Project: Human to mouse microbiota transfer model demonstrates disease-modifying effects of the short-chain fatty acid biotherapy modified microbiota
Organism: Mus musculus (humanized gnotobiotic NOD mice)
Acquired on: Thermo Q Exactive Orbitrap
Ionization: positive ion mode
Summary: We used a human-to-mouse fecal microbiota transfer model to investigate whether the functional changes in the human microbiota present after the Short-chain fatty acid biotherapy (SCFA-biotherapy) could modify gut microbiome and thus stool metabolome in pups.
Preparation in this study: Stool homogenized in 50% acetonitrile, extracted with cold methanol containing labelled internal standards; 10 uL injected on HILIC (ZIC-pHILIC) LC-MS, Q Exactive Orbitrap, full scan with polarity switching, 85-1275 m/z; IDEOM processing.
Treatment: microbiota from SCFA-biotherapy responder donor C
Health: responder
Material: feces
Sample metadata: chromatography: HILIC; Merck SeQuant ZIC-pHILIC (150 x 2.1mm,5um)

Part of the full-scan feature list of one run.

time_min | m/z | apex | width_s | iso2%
4.52 | 944.5299 | 1.1e6 | 18 | -
4.52 | 149.1329 | 9.9e5 | 9 | -
4.52 | 388.2706 | 9.3e5 | 11 | -
4.54 | 471.3472 | 5.1e6 | 34 | -
4.54 | 455.3504 | 3.4e6 | 42 | -
4.54 | 538.2822 | 1.9e6 | 43 | -
4.54 | 561.3296 | 1.5e6 | 24 | -
4.54 | 359.2225 | 1.5e6 | 61 | -
4.54 | 1031.5931 | 1.3e6 | 24 | -
4.54 | 482.3967 | 8.9e5 | 8 | -
4.55 | 491.3734 | 2.0e6 | 26 | -
4.55 | 521.3002 | 1.1e6 | 33 | -
4.55 | 390.2856 | 1.1e6 | 21 | -
4.55 | 614.2312 | 1.0e6 | 23 | -
4.55 | 368.2436 | 9.3e5 | 21 | -
4.57 | 428.2653 | 4.7e6 | 48 | -
4.57 | 413.1742 | 2.3e6 | 29 | -
4.57 | 407.2030 | 1.5e6 | 24 | -
4.57 | 253.0711 | 1.3e6 | 8 | -
4.57 | 474.3637 | 1.3e6 | 32 | -
4.58 | 360.1474 | 3.1e6 | 37 | -
4.58 | 416.1699 | 3.1e6 | 9 | -
4.58 | 444.2956 | 2.1e6 | 18 | -
4.58 | 379.3059 | 1.2e6 | 20 | -
4.58 | 536.3306 | 1.1e6 | 16 | -
4.58 | 313.1770 | 1.0e6 | 30 | -
4.58 | 367.2482 | 8.9e5 | 12 | -
4.60 | 943.5256 | 1.7e6 | 20 | -
4.60 | 325.1542 | 1.0e6 | 14 | -
4.60 | 333.2066 | 1.0e6 | 61 | -
4.60 | 300.1812 | 9.0e5 | 12 | -
4.61 | 404.1721 | 1.2e6 | 21 | -
4.63 | 231.1707 | 3.3e6 | 10 | -
4.63 | 375.2742 | 2.5e6 | 47 | -
4.63 | 300.2019 | 1.9e6 | 10 | -
4.63 | 377.2899 | 1.7e6 | 13 | -
4.63 | 265.0977 | 1.4e6 | 16 | -
4.63 | 420.1664 | 1.3e6 | 10 | -
4.63 | 417.1719 | 1.0e6 | 17 | -
4.63 | 424.2407 | 9.2e5 | 8 | -
